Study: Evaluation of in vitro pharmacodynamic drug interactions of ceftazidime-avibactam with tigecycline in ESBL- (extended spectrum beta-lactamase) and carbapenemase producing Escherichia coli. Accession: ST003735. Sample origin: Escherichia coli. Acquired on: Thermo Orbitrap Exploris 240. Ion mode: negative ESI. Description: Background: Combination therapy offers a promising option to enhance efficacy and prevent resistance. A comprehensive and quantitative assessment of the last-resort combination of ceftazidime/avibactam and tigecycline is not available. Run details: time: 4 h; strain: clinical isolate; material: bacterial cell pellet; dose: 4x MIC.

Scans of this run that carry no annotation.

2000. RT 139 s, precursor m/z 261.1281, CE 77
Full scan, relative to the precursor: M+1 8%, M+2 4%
very strong: 60.7443, 67.9238, 199.9388, 261.1302.

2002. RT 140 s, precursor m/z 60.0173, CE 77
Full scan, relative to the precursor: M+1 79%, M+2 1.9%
very strong: 60.0173.

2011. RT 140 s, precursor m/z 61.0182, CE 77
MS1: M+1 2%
very strong: 61.0182. weak: 57.9913.

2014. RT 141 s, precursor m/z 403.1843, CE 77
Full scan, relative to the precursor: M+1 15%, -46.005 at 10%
very strong: 61.9886. strong: 88.4006, 218.1172, 221.8568, 269.4269.

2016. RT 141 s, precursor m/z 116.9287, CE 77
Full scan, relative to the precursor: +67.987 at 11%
very strong: 116.9287. strong: 99.9260. medium: 74.9071, 90.9198.

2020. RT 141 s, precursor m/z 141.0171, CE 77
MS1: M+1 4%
very strong: 59.0140.

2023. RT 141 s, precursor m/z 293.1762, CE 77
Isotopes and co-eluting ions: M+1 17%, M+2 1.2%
very strong: 220.1469, 221.1549, 236.1060. medium: 71.0141, 192.1158, 221.1823, 274.8814. weak: 79.9575, 96.9601, 145.8816.

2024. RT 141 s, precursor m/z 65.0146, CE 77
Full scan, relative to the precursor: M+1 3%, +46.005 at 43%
very strong: 65.0147. weak: 45.6350.

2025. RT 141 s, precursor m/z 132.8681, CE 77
very strong: 132.8681. weak: 63.0972, 64.1128, 65.0146, 70.4451, 121.2336.

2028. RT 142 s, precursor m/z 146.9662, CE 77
very strong: 61.9885.

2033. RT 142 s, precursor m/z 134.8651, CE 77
very strong: 92.0256, 134.8657. medium: 65.0145, 99.9262. weak: 66.0101.

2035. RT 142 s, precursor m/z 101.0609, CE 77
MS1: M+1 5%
very strong: 101.0612. strong: 49.8505.

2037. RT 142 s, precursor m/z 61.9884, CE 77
very strong: 61.9885. medium: 45.9935.

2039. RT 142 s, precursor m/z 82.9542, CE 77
very strong: 82.9543. medium: 41.0146, 66.9594. weak: 40.0067, 40.0193, 41.9985, 68.0017.

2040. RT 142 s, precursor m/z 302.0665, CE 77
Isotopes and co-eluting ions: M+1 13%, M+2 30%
very strong: 54.1452, 58.4903, 71.0960, 98.5711, 134.5239.

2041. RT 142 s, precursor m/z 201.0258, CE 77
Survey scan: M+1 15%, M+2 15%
very strong: 59.0139. medium: 68.5578, 94.4615, 128.3703, 150.0983, 168.6225, 174.4015, 201.0263.

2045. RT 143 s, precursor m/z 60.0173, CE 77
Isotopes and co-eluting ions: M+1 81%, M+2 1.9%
very strong: 60.0173. weak: 59.9856.

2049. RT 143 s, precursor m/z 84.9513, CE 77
very strong: 84.9514. medium: 68.9565. weak: 49.9074.

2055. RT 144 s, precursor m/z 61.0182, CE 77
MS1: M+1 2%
very strong: 61.0182. weak: 46.9336.

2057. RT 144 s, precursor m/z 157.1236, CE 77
very strong: 59.0139, 157.1235.

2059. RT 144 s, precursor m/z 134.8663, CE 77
very strong: 92.0256, 134.8657. medium: 65.0146, 66.0099, 99.9261. weak: 41.0145.

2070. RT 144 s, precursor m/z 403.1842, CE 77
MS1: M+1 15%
very strong: 61.9886. strong: 56.5575, 59.6409, 63.4125, 188.7633, 196.2177, 325.5647, 340.1914.

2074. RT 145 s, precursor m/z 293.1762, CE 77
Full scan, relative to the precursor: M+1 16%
very strong: 220.1469, 221.1550, 236.1055. medium: 71.0139, 192.1162, 274.8814. weak: 96.9604, 135.0318, 177.0930, 193.1599.

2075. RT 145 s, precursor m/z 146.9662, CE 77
very strong: 61.9885. medium: 45.9936. weak: 43.1277.

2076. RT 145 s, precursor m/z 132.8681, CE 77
very strong: 132.8682. weak: 65.0148, 76.9691, 106.0420.

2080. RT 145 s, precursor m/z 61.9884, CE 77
very strong: 61.9885. medium: 45.9936.

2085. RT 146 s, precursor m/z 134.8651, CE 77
very strong: 92.0256, 134.8657. strong: 65.0147. medium: 66.0098.

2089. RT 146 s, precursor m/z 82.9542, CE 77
very strong: 82.9544. medium: 66.9594. weak: 41.0146, 50.9644.

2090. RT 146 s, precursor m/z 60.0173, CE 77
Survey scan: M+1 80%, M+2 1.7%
very strong: 60.0173.

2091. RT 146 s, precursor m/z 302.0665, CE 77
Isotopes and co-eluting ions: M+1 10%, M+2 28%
very strong: 66.6719, 72.1922, 102.1454, 108.2779, 124.4088, 133.3316, 180.4750, 199.2182, 283.6331.

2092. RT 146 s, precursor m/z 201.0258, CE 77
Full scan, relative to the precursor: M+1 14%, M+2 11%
very strong: 59.0140. medium: 71.5592, 82.9415, 166.2299.

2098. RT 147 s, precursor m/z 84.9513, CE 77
very strong: 84.9513. medium: 68.9564. weak: 52.9614, 59.9734.

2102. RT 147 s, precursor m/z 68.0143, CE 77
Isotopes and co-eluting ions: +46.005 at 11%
very strong: 50.0038, 68.0144.

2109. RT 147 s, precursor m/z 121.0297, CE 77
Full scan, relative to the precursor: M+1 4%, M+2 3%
very strong: 121.0297. strong: 66.0307.

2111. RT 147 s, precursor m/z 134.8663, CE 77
very strong: 92.0256, 134.8657. strong: 65.0146. medium: 66.0099. weak: 42.9155, 77.0726, 99.9258, 133.0185.

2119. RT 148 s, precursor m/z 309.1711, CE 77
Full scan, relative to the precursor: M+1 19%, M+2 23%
very strong: 152.0847, 209.1552, 309.1733. strong: 151.0408, 252.0992, 265.1815. medium: 99.0090, 140.0667, 235.9338, 306.7309.

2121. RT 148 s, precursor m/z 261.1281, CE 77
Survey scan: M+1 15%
very strong: 130.0875, 163.9989, 261.1278. strong: 116.8510.

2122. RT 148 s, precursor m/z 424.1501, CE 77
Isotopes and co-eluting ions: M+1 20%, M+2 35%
very strong: 82.9543. medium: 51.1014, 53.2375, 53.9088, 109.8045, 123.0975, 134.3362.

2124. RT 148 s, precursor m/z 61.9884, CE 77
very strong: 61.9885. medium: 45.9935.

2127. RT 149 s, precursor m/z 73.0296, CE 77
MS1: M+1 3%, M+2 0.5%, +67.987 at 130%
very strong: 73.0296.

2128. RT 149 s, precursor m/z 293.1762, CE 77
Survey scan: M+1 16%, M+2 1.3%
very strong: 220.1476, 221.1551, 236.1059. medium: 135.0318, 192.1161, 221.1821, 274.8825. weak: 71.0144.

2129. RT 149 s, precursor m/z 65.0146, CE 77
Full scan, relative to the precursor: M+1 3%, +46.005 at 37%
very strong: 65.0147. weak: 43.0255.

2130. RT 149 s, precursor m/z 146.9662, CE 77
very strong: 61.9885. weak: 45.9936, 54.2179.

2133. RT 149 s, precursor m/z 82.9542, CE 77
very strong: 82.9543. medium: 66.9594. weak: 40.0192, 41.0146, 41.9987, 50.9645, 68.0017.

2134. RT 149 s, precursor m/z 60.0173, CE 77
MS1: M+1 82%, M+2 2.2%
very strong: 60.0173.

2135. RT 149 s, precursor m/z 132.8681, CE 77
very strong: 132.8682. medium: 65.0147. weak: 48.0575, 52.9523, 106.0414.

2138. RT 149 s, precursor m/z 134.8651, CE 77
very strong: 92.0256, 134.8656. strong: 65.0147. medium: 66.0100, 99.9261.

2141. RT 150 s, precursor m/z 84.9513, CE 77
very strong: 84.9514. medium: 68.9565. weak: 68.0711.

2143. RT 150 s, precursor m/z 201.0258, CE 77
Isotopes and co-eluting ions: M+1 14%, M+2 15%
very strong: 59.0140. medium: 54.9942, 56.0092, 184.1276, 201.0244.

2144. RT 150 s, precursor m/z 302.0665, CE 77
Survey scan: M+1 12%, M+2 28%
very strong: 59.3060, 62.6234, 66.6941, 72.1317.

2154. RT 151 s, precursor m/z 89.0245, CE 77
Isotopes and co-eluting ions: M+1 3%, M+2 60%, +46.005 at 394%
very strong: 89.0245. strong: 43.0191.

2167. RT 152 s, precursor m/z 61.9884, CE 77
very strong: 61.9885. medium: 45.9936.

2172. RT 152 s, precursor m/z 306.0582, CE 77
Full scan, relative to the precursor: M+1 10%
very strong: 56.5516, 61.9885, 80.9597, 135.4089, 174.1954, 267.5194. strong: 93.4828.

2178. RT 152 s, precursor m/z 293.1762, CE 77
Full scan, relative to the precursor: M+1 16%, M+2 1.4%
very strong: 221.1549, 236.1058. strong: 220.1471. medium: 71.0141, 192.1163, 193.1597, 221.1826, 274.8817. weak: 96.9602, 135.0316, 236.0754.

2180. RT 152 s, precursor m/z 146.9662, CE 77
very strong: 61.9885. weak: 45.9936.

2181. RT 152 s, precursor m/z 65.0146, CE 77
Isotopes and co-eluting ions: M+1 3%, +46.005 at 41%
very strong: 65.0147.

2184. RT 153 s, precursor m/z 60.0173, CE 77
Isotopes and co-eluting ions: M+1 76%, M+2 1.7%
very strong: 60.0173.

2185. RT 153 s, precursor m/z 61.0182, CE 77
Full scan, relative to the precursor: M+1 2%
very strong: 61.0182.

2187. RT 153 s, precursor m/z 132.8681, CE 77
very strong: 132.8682. weak: 53.8892, 54.8342, 60.0806, 64.1099, 65.0148, 70.6078, 106.8267, 112.1929.

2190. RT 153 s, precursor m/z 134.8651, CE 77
very strong: 92.0256, 134.8657. strong: 65.0146. medium: 66.0098, 99.9261. weak: 80.9656, 132.9808.

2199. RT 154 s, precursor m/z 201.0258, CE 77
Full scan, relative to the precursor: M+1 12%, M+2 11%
very strong: 59.0139. medium: 55.7365, 57.0349, 67.1490, 128.3848.

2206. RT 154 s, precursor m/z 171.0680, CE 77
very strong: 65.0147.

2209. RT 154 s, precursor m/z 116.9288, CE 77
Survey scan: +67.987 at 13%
very strong: 116.9288. strong: 99.9259. medium: 46.4681, 71.0504. weak: 55.8706, 93.4961.

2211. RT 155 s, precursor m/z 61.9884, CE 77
very strong: 61.9885. medium: 45.9935.

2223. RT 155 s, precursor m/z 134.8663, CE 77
very strong: 92.0256, 134.8658. medium: 65.0148, 66.0098. weak: 64.0069, 99.9262.

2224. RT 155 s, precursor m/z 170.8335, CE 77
very strong: 86.0683, 101.8835, 104.9911, 112.9573, 170.8338.

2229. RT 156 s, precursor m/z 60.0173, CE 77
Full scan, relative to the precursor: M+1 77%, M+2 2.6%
very strong: 60.0174.

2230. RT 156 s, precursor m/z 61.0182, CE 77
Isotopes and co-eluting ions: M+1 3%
very strong: 61.0182.

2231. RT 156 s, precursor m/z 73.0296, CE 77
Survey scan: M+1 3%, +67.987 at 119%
very strong: 73.0297. weak: 71.3195.

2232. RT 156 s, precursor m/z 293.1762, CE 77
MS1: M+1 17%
very strong: 220.1471, 221.1551, 236.1060. medium: 71.0139, 130.0874, 192.1158, 274.8810. weak: 67.0454, 75.0059, 76.0592, 187.9292, 235.0639.

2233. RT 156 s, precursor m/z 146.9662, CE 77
very strong: 61.9885. weak: 45.9936.

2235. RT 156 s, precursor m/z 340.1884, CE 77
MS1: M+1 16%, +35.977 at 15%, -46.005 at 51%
very strong: 116.0719, 130.0878, 340.1909. strong: 209.0931, 223.1105, 296.1990. medium: 127.0520, 180.1048, 185.1668, 296.2382, 313.3407.

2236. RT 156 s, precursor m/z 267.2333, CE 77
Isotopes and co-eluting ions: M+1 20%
very strong: 267.2318. strong: 107.8512, 149.1925. medium: 183.0126.

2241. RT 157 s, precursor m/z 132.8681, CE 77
very strong: 132.8681. weak: 60.9903, 65.0145.

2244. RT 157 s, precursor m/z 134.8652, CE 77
very strong: 92.0256, 134.8657. strong: 65.0145. medium: 66.0100. weak: 64.0072, 99.9261, 132.0547.

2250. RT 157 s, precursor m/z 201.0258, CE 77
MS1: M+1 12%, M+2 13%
very strong: 59.0140. medium: 179.0682, 188.7384.

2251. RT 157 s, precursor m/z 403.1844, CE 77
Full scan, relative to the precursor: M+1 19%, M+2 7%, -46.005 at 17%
very strong: 61.9886. strong: 67.0250, 90.9025, 92.9946, 340.1894.

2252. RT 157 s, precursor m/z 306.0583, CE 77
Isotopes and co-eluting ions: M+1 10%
very strong: 61.9884. strong: 54.6261, 61.9785, 91.4011, 105.3664, 169.6676, 220.7319, 230.4593, 247.1045.

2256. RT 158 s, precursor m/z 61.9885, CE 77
very strong: 61.9885. medium: 45.9936.

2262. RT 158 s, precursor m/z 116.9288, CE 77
very strong: 116.9289. strong: 99.9261. medium: 46.3023, 46.3251, 81.5734, 84.2037, 84.7759.

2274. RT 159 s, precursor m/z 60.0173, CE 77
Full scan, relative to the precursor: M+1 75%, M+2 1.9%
very strong: 60.0173.

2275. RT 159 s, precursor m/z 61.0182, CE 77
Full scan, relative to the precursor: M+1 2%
very strong: 61.0182.

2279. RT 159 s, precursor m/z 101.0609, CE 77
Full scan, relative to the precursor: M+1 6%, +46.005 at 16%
very strong: 101.0611. medium: 42.0197.

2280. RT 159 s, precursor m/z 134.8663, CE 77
very strong: 92.0255, 134.8656. strong: 65.0146. medium: 66.0099. weak: 41.0145, 99.9259, 133.0166.

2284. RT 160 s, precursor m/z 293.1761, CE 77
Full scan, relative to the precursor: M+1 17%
very strong: 220.1471, 221.1550, 236.1056. medium: 71.0140, 135.0319, 192.1165, 193.1599, 236.1340, 274.8819. weak: 106.8759, 167.2126, 206.8879.

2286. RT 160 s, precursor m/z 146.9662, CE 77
very strong: 61.9885. weak: 45.9936.

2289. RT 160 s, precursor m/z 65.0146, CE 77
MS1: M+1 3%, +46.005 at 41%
very strong: 65.0146. weak: 50.7448.

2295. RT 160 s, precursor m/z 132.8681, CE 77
very strong: 132.8681. weak: 65.0146, 72.9483, 106.1063.

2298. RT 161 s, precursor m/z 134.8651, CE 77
very strong: 92.0256. strong: 65.0147, 134.8657. medium: 66.0099. weak: 41.0145, 133.0160.

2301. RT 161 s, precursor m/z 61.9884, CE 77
very strong: 61.9885. medium: 45.9935.

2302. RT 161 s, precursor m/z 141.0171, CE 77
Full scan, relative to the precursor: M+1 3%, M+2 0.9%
very strong: 59.0139.
